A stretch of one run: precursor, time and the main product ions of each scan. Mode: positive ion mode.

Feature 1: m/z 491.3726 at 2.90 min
mz,rel. int.
491.373,1000
489.805,18
482.858,212
474.345,33
474.309,56
473.366,14
459.300,22
456.346,15
456.323,17
431.251,13
371.224,12
370.732,19
362.223,48
362.190,36
341.783,12
321.206,12
301.144,25
177.108,29
133.088,30
111.089,14
101.110,25
89.061,34

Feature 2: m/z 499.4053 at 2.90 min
mz,rel. int.
497.767,144
482.438,354
482.404,284
482.354,284
464.407,232
464.382,811
464.127,70
446.374,136
439.237,135
432.354,134
383.137,253
379.290,105
373.973,718
372.979,208
327.077,175
319.248,173
221.123,48
220.985,144
184.078,44
142.939,116
59.061,1000

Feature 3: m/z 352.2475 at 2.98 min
mz,rel. int.
352.251,763
335.291,39
198.132,44
172.116,41
74.098,1000
59.062,32

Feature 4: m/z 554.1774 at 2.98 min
mz,rel. int.
554.177,250
537.440,22
537.151,89
519.138,66
513.276,21
420.185,51
371.100,1000
355.070,565
341.017,24
297.083,54
281.050,167
266.997,136
223.063,225
207.031,57

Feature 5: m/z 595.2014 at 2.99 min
mz,rel. int.
595.203,1000
577.508,58
577.423,32
577.309,39
564.091,29
551.287,41
551.260,47
535.321,19
535.206,56
534.949,37
513.288,18
488.053,18
474.235,73
317.203,65
317.132,20
317.110,231
301.137,35
233.118,12
226.942,12
164.922,19
164.910,16
59.062,152

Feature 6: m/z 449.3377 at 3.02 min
mz,rel. int.
449.341,1000
417.350,20
414.316,30
389.300,10
367.284,74
59.062,440

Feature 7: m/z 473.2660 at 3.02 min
mz,rel. int.
473.265,1000
455.391,5
455.316,5
413.261,36
195.063,11
125.130,6
88.112,44
88.105,7
59.062,140

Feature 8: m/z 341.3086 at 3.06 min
mz,rel. int.
323.227,534
309.288,40
304.896,159
301.145,158
296.299,196
295.306,117
291.192,116
247.048,143
229.046,258
229.040,103
228.095,103
167.082,117
165.067,146
163.144,87
158.990,86
151.143,84
143.154,54
121.103,100
102.097,69
95.083,66
85.063,84
59.062,1000

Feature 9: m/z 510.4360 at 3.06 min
mz,rel. int.
510.432,1000
493.447,31
493.412,523
492.371,25
492.342,134
475.439,30
475.378,18
460.362,18
452.429,18
452.415,16
409.268,17
406.266,22
299.283,19
283.178,45
184.071,408
177.113,33
133.087,23
125.001,19
104.107,48
89.061,40
88.116,31
71.086,21

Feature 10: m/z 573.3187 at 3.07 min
mz,rel. int.
573.320,1000
556.324,19
513.277,18
513.196,12
511.209,12
511.167,24
496.190,18
439.238,11
426.328,48
411.168,11
406.250,16
405.366,16
263.125,17
184.075,11
168.103,10
161.131,283
157.097,13
133.100,78
133.069,19
119.086,68
111.043,11
59.063,37

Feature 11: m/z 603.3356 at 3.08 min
mz,rel. int.
586.462,418
585.423,119
585.232,239
559.206,117
543.336,575
543.251,575
543.182,671
541.246,402
541.225,134
483.219,163
483.169,163
481.241,163
451.213,262
439.217,362
439.193,1000
435.192,515
435.159,601
228.990,224
187.150,135
166.021,307
59.063,512

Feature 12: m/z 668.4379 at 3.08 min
mz,rel. int.
668.439,1000
651.383,16
651.319,16
651.308,55
633.498,11
633.470,38
619.377,16
608.243,58
608.182,27
545.373,15
390.348,9
389.319,14
389.234,17
351.268,16
324.238,16
324.220,12
323.234,65
310.201,6
309.207,47
149.025,8
89.073,8
59.063,50

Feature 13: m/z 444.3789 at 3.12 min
mz,rel. int.
444.373,1000
427.364,138
427.335,94
427.294,164
409.372,124
409.310,46
395.363,79
395.320,335
391.347,84
384.252,262
377.280,55
363.298,76
363.278,65
345.282,63
324.254,107
324.228,412
323.225,127
310.210,537
309.209,291
307.255,109
185.116,73
59.061,162

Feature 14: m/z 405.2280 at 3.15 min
mz,rel. int.
405.230,504
387.317,34
364.252,100
364.239,48
345.301,21
345.230,25
345.213,49
341.235,70
328.289,25
323.227,1000
59.063,23

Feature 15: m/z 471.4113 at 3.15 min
mz,rel. int.
471.406,1000
469.813,200
454.405,218
454.235,371
453.388,174
436.405,214
436.371,299
435.362,171
427.181,212
413.274,146
413.259,431
412.180,125
411.262,166
403.369,82
389.253,81
367.278,157
329.239,297
310.254,108
121.100,68
114.060,66
59.061,356

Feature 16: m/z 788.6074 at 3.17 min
mz,rel. int.
771.581,120
771.544,39
770.502,145
730.454,48
728.542,814
728.444,36
727.544,43
706.445,47
668.513,199
654.503,158
647.491,45
636.491,146
504.205,68
444.271,885
443.265,1000
401.258,91
384.252,90
383.251,123
310.212,144
309.206,219
184.072,173
177.108,35

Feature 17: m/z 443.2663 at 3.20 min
mz,rel. int.
443.267,781
383.249,297
341.236,23
323.226,1000
309.210,619

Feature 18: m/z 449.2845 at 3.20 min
mz,rel. int.
449.283,383
414.325,52
393.069,23
389.264,273
367.282,1000
348.275,24
315.228,110
307.245,69
104.993,79
59.063,530

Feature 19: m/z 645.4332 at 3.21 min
mz,rel. int.
645.432,242
585.402,28
525.258,25
504.380,34
471.265,23
413.319,22
367.281,153
301.141,1000
301.073,41

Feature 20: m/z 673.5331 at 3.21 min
mz,rel. int.
673.536,787
613.503,66
389.267,62
367.283,184
329.243,1000

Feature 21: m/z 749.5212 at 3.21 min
mz,rel. int.
749.520,1000
689.496,960
629.479,238
615.458,92
465.251,228
437.266,22
437.245,25
405.323,21
405.246,23
405.225,64
391.215,31
367.283,62

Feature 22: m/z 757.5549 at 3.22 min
mz,rel. int.
695.521,26
413.268,1000
367.281,50
301.145,22

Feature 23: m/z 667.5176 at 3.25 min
mz,rel. int.
667.517,1000
607.500,276
607.396,6
383.250,47
341.240,13
327.220,6
323.224,209
309.209,131
301.143,13

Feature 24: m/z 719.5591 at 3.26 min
mz,rel. int.
701.497,26
675.500,76
659.514,25
659.298,147
441.277,20
413.269,1000
392.280,26
329.263,29
329.238,102
301.145,70

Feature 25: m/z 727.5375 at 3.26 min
mz,rel. int.
667.519,1000
607.499,116
443.270,152
383.250,50
323.224,84
309.212,88

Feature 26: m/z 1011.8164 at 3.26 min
mz,rel. int.
1011.831,889
951.796,63
951.750,23
951.711,276
951.648,31
929.710,31
727.572,27
727.546,27
727.501,171
725.221,27
705.469,40
667.553,116
667.513,1000
635.500,64
309.217,36

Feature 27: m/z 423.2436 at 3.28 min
mz,rel. int.
423.241,97
406.260,47
405.377,71
405.246,450
391.358,210
391.326,398
391.304,117
382.279,92
382.266,566
382.208,69
382.193,115
363.323,112
363.236,67
363.204,67
341.245,65
341.210,98
341.195,137
324.234,148
323.223,1000
185.009,48
139.075,56
59.062,63

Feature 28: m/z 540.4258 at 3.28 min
mz,rel. int.
540.431,1000
523.434,83
523.404,334
523.361,63
523.092,31
522.421,31
505.384,154
487.414,91
481.211,40
281.051,23
271.115,78
253.107,181
235.095,75
217.078,27
211.093,56
209.124,30
209.109,26
207.107,43
191.120,28
191.105,105
165.087,70
163.110,35

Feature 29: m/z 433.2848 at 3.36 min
mz,rel. int.
433.287,1000
418.266,30
416.279,14
416.255,43
416.216,82
403.233,18
391.226,11
389.246,11
389.213,11
387.219,28
377.227,58
375.208,85
372.202,12
258.183,20
231.149,62
216.136,107
203.118,25
188.106,25
136.085,16
120.088,15
119.083,18
59.063,14

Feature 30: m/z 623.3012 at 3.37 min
mz,rel. int.
623.305,1000
591.413,17
579.184,11
565.238,6
563.188,22
525.371,22
413.251,10
359.104,40
233.087,22
59.062,104

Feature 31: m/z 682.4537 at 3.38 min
mz,rel. int.
682.454,1000
673.968,12
665.458,62
665.421,29
665.388,12
665.363,27
665.334,63
637.345,110
637.314,50
622.256,8
622.157,8
581.309,35
531.287,22
531.261,17
497.269,11
353.212,6
307.120,8
133.075,18
119.081,13
59.063,75

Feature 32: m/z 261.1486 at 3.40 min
mz,rel. int.
220.051,110
219.105,164
202.092,211
201.063,289
201.023,52
158.995,93
141.006,352
139.997,285
99.979,74
98.976,1000
54.986,110

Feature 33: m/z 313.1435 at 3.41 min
mz,rel. int.
313.143,583
295.269,60
281.236,84
245.231,81
239.060,40
221.225,26
205.084,329
149.021,1000
121.027,26
91.055,597
59.064,32

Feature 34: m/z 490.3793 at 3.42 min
mz,rel. int.
490.385,706
473.359,30
473.341,61
455.337,1000
441.326,32
417.231,39
409.358,22
313.272,328
143.071,38
115.073,31
100.111,164

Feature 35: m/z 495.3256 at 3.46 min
mz,rel. int.
495.331,467
477.247,53
477.217,26
463.374,21
413.266,1000
301.143,30

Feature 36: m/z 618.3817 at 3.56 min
mz,rel. int.
618.374,1000
601.433,11
601.384,42
600.470,25
600.434,25
586.445,17
583.463,18
583.416,56
565.463,10
558.202,17
540.927,13
531.267,23
523.072,13
477.340,13
471.336,12
455.336,48
453.364,21
441.320,97
427.287,12
213.112,38
88.113,146
59.067,13

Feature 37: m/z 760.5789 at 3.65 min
mz,rel. int.
760.583,1000
758.161,10
743.457,21
742.561,7
742.492,11
742.423,6
687.448,6
687.397,16
687.375,9
631.324,32
619.456,7
575.279,14
575.250,8
525.287,7
524.288,8
519.196,23
391.287,6
370.386,6
370.268,9
220.175,7
219.177,21
184.074,126

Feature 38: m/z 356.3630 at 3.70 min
mz,rel. int.
356.358,1000
339.356,79
339.326,606
339.303,53
339.278,123
339.225,70
339.154,79
338.306,35
338.228,35
307.262,67
303.309,66
253.141,61
241.222,44
213.185,63
161.100,24
102.125,29
88.112,72
59.063,328

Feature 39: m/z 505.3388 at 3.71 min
mz,rel. int.
505.346,1000
503.320,24
496.909,24
496.873,396
487.416,23
470.368,23
470.341,96
445.313,30
431.376,22
392.280,49
370.724,48
362.205,27
353.223,50
338.206,72
328.301,38
265.156,46
221.134,24
177.108,42
133.083,59
125.132,16
89.062,33
59.063,127

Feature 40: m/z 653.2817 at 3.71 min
mz,rel. int.
653.284,1000
651.214,17
636.327,497
597.217,203
593.155,11
580.290,11
580.267,93
579.276,22
541.161,106
524.202,46
413.275,14
409.059,35
352.992,11
329.095,33
220.174,10

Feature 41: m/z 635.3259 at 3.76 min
mz,rel. int.
635.328,1000
633.315,13
618.454,10
618.430,23
618.407,9
617.474,12
617.413,12
579.263,189
577.415,9
573.006,10
523.203,152
467.138,61
413.268,11
361.100,24
301.153,11
292.241,9
279.115,12
271.207,19
223.052,16
219.173,37
215.141,11
163.110,16

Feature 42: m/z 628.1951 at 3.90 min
mz,rel. int.
628.193,836
611.169,61
593.156,80
445.121,265
429.088,137
389.111,24
371.101,1000
355.070,809
341.018,144
297.082,71
281.051,159
266.998,142
241.073,33
223.063,221
207.031,43

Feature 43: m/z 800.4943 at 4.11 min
mz,rel. int.
800.502,1000
782.562,21
782.538,26
782.492,13
659.534,7
641.539,11
641.502,8
414.277,7
413.267,14
410.318,27
409.325,14
393.290,88
392.286,165
391.286,108
280.156,8
279.156,14
261.152,9
184.073,20
167.032,11
150.025,16
149.021,35
59.062,25

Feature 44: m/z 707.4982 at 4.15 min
mz,rel. int.
707.500,1000
647.404,6
647.388,47
647.359,15
647.288,12
647.227,22
535.390,11
429.284,10
429.235,238
427.853,21
336.137,9
317.110,88
219.170,23
184.072,28
88.112,25
59.064,42

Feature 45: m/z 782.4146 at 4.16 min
mz,rel. int.
782.416,1000
780.088,21
764.561,12
764.519,174
764.489,37
641.511,30
641.492,38
641.449,16
623.515,12
623.475,41
599.506,24
542.293,19
504.422,13
413.263,15
401.271,14
391.326,15
184.072,261

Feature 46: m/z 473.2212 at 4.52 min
mz,rel. int.
473.222,498
417.159,1000
361.095,107
305.034,44
229.001,42
210.991,31
165.031,40
147.116,31
147.020,100

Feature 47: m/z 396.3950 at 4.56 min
mz,rel. int.
396.391,1000
379.361,276
379.311,44
361.354,64
343.351,69
338.338,55
313.214,119
181.111,30
118.124,40
59.062,849
58.894,17

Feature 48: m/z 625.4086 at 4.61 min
mz,rel. int.
625.411,1000
608.505,11
607.442,22
569.256,186
568.269,101
565.275,90
565.242,32
565.224,85
527.397,20
519.334,20
513.199,141
512.189,49
505.347,40
456.121,29
437.152,47
385.309,18
338.191,25
191.174,19
133.062,21
119.085,237
105.067,30
59.062,17

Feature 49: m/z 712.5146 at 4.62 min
mz,rel. int.
712.510,1000
710.238,17
695.462,6
694.397,9
694.360,104
694.331,17
661.822,6
644.269,33
641.276,5
623.307,5
621.326,32
621.287,50
523.463,44
184.076,48
89.123,9
89.115,20
88.112,106

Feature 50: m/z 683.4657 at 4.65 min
mz,rel. int.
623.317,1000
622.312,203
621.314,41
567.254,142
566.251,56
511.191,125
510.188,82

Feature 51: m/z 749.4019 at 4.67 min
mz,rel. int.
749.408,1000
731.551,14
708.243,18
708.213,32
643.349,17
643.290,269
621.309,28
566.436,20
560.465,24
184.072,103
129.138,21
129.102,650
128.956,17
128.119,16
87.056,106

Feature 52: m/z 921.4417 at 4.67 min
mz,rel. int.
921.447,697
643.292,1000
301.141,162

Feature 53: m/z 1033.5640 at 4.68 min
mz,rel. int.
1033.571,1000
643.292,698
413.265,366

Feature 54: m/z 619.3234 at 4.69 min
mz,rel. int.
578.205,506
565.233,1000
509.198,633
509.170,316
431.143,437
431.131,146

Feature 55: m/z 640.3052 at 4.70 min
mz,rel. int.
623.317,1000
622.315,95
567.256,275
566.254,88
511.193,248
510.190,161
509.185,36
455.130,62
454.127,51
337.184,36
336.182,46
335.177,29
280.118,35
279.115,29
272.209,29
271.206,20
224.056,25
223.052,29

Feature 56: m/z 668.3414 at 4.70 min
mz,rel. int.
645.330,104
627.319,1000
623.316,190
622.329,26
622.308,21
566.245,29
511.185,21

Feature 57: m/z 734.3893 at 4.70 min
mz,rel. int.
734.393,795
716.522,20
621.310,1000
593.505,30
545.445,24
509.181,57
184.072,131
114.094,33

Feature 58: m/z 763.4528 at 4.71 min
mz,rel. int.
763.463,623
722.264,26
721.312,42
703.296,319
643.306,23
643.291,44
622.494,91
622.316,26
621.309,21
143.154,1000
143.117,120
142.133,26

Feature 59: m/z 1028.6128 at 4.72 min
mz,rel. int.
1028.615,114
638.339,357
621.311,1000
565.247,70
509.182,33
391.282,22

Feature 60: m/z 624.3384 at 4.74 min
mz,rel. int.
568.255,1000
567.253,332
512.193,972
511.189,800
510.189,140
456.130,207
455.128,218
454.130,92
435.157,66
338.187,74
337.183,124
336.179,102
335.178,49
282.125,48
281.122,100
280.118,107
279.115,73
273.212,73
272.209,90
225.059,85
224.056,116
223.051,102

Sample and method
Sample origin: Mus musculus
Health: muscular dystrophy model
Material: tibialis anterior skeletal muscle
Method: positive mode
Genotype: mdx/mTR mutant
Study: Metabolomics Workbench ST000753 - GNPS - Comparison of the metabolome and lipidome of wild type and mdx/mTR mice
